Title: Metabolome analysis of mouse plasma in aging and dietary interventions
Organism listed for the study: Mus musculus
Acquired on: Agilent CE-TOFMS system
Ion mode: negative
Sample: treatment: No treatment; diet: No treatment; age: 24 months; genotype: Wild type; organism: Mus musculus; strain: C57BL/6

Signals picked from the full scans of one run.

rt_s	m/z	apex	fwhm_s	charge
911	60.310	5.4e3	7	-
911	60.605	3.5e3	7	-
911	92.291	3.5e3	9	-
911	144.996	2.0e3	11	-
911	118.882	1.5e3	6	-
912	60.754	2.9e3	4	-
912	118.407	1.9e3	5	-
912	344.977	1.6e3	258	-
913	120.728	2.9e3	3	-
913	118.198	2.0e3	4	-
913	118.350	2.0e3	9	-
913	116.038	1.9e3	9	-
913	118.590	1.8e3	7	-
913	120.243	5.7e3	4	-
913	91.035	2.3e3	14	-
913	121.240	2.2e3	7	-
914	120.486	3.9e3	5	-
914	118.946	1.7e3	6	-
915	118.097	2.1e3	10	-
915	124.040	2.0e3	6	-
915	123.993	1.8e3	9	-
915	92.219	4.4e3	6	-
915	58.754	4.1e3	5	-
915	152.059	1.7e3	78	-
916	77.996	4.4e3	76	-
916	129.053	4.3e3	12	-
917	92.403	2.7e3	8	-
918	120.319	4.8e3	6	-
918	58.937	4.4e3	3	-
919	58.563	3.0e3	5	-
919	124.035	2.1e3	8	-
919	61.286	2.0e3	6	-
919	128.036	6.6e3	9	-
919	120.396	4.5e3	7	-
919	60.917	2.5e3	7	-
920	58.869	4.0e3	6	-
920	121.419	1.8e3	4	-
922	92.380	2.7e3	7	-
923	60.609	3.5e3	7	-
923	131.036	2.0e3	9	-
923	61.436	1.8e3	4	-
923	62.031	2.4e3	5	-
923	61.646	1.6e3	10	-
925	61.226	2.2e3	7	-
925	121.547	1.7e3	7	-
926	120.882	2.6e3	6	-
927	60.166	7.0e3	17	-
927	59.873	8.9e3	5	-
927	60.238	5.8e3	7	-
928	120.173	7.2e3	10	-
929	92.314	3.4e3	13	-
929	61.108	2.9e3	4	-
929	144.996	2.0e3	12	-
929	121.407	1.9e3	10	-
929	60.129	8.5e3	14	-
929	120.376	4.6e3	3	-
929	120.690	3.2e3	7	-
929	118.439	1.9e3	8	-
930	60.184	6.7e3	25	-
930	92.476	2.3e3	5	-
930	123.990	1.9e3	4	-
930	61.600	1.7e3	8	-
931	120.645	3.2e3	6	-
931	118.400	1.8e3	8	-
931	94.992	1.8e3	19	-
932	61.336	2.2e3	5	-
932	61.309	2.2e3	4	-
932	137.044	2.0e3	9	-
933	61.381	1.9e3	6	-
933	60.682	3.2e3	3	-
933	118.768	1.7e3	10	-
934	121.560	1.7e3	5	-
935	91.037	2.7e3	8	-
935	59.914	7.9e3	7	-
935	58.651	3.8e3	5	-
937	60.117	8.8e3	7	-
937	120.850	2.6e3	3	-
938	154.999	1.7e3	4	-
939	92.191	4.7e3	10	-
939	194.989	2.4e3	6	-
939	123.990	1.7e3	5	-
939	144.991	2.0e3	10	-
940	119.911	7.1e3	4	-
941	58.967	4.3e3	5	-
941	120.785	2.7e3	7	-
941	121.182	2.5e3	3	-
941	89.024	2.1e3	9	-
941	61.756	1.5e3	9	-
942	59.823	9.4e3	3	-
942	135.028	5.0e3	8	-
942	122.037	2.5e3	4	-
943	121.714	1.5e3	12	-
944	59.630	1.5e4	5	-
944	120.619	3.4e3	5	-
945	59.980	1.6e4	9	-
945	59.851	8.8e3	5	-
945	60.338	5.0e3	5	-
945	120.703	2.9e3	5	-
945	60.166	7.0e3	15	-
945	117.055	4.8e3	14	-
945	58.901	4.3e3	5	-
945	124.035	1.9e3	25	-
946	92.133	1.1e4	15	-
946	120.173	7.1e3	13	-
946	94.991	2.0e3	11	-
947	92.162	5.8e3	5	-
947	120.269	5.1e3	6	-
947	92.191	5.0e3	6	-
947	120.498	3.6e3	5	-
947	58.972	4.3e3	13	-
948	123.994	1.8e3	9	-
948	77.023	1.6e3	8	-
950	119.555	1.6e4	4	-
950	61.131	2.6e3	5	-
950	61.838	1.5e3	11	-
951	120.204	7.1e3	4	-
951	144.991	2.4e3	6	-
951	92.605	1.6e3	6	-
951	58.723	4.2e3	7	-
952	59.983	1.6e4	5	-
952	106.021	1.8e3	18	-
953	92.147	1.1e4	11	-
953	60.184	6.7e3	44	-
953	118.287	1.9e3	7	-
953	59.980	1.6e4	5	-
953	60.148	7.1e3	7	-
953	61.245	2.2e3	7	-
955	60.207	6.4e3	7	-
955	92.269	3.5e3	5	-
955	92.582	1.7e3	7	-
955	89.021	1.8e3	9	-
956	118.673	1.6e3	9	-
957	94.992	1.7e3	9	-
957	58.767	4.3e3	4	-
957	152.059	1.7e3	23	-
958	106.025	1.8e3	6	-
959	120.741	2.9e3	4	-
959	92.392	2.7e3	7	-
959	61.509	1.8e3	9	-
959	121.522	1.7e3	6	-
959	61.327	2.1e3	3	-
959	121.432	1.8e3	3	-
959	89.024	1.8e3	15	-
959	118.971	1.7e3	9	-
960	194.984	2.4e3	21	-
960	118.059	1.9e3	3	-
961	61.263	2.3e3	8	-
961	77.023	1.8e3	4	-
961	59.918	7.8e3	7	-
961	58.937	4.8e3	6	-
961	120.677	3.1e3	5	-
962	121.143	2.7e3	6	-
963	120.211	6.5e3	6	-
963	60.238	5.8e3	3	-
963	60.899	2.5e3	7	-
963	61.422	1.8e3	7	-
963	59.983	1.7e4	36	-
963	92.133	1.1e4	8	-
963	92.269	3.8e3	5	-
963	92.403	2.7e3	14	-
963	144.996	1.9e3	20	-
963	124.040	1.8e3	5	-
963	61.655	1.6e3	7	-
964	60.166	6.8e3	4	-
964	60.211	6.1e3	3	-
965	92.147	1.1e4	12	-
965	682.022	1.7e3	130	-
965	92.191	4.9e3	17	-
965	58.780	4.1e3	3	-
965	94.996	1.5e3	9	-
966	137.048	2.0e3	47	-
967	294.982	1.8e3	112	-
967	118.016	1.8e3	5	-
967	150.048	1.5e3	9	-
968	60.166	6.6e3	5	-
968	120.792	2.6e3	5	-
968	120.946	2.4e3	5	-
968	144.991	2.4e3	5	-
968	121.317	1.9e3	7	-
969	60.112	8.5e3	5	-
969	123.994	2.0e3	16	-
969	118.705	1.8e3	5	-
969	59.720	1.2e4	7	-
970	60.265	5.6e3	5	-
970	118.439	1.9e3	9	-
971	94.015	4.9e3	110	-
971	118.249	1.9e3	5	-
971	120.281	5.2e3	7	-
971	60.500	4.2e3	11	-
971	77.996	4.0e3	39	-
971	167.019	2.6e3	13	-
972	179.015	2.8e3	11	-
972	118.097	1.8e3	4	-
973	60.546	3.9e3	6	-
973	92.314	3.2e3	7	-
973	120.869	2.5e3	7	-
973	91.037	2.1e3	7	-
973	94.991	1.8e3	8	-
973	61.222	2.2e3	5	-
975	61.692	1.5e3	12	-
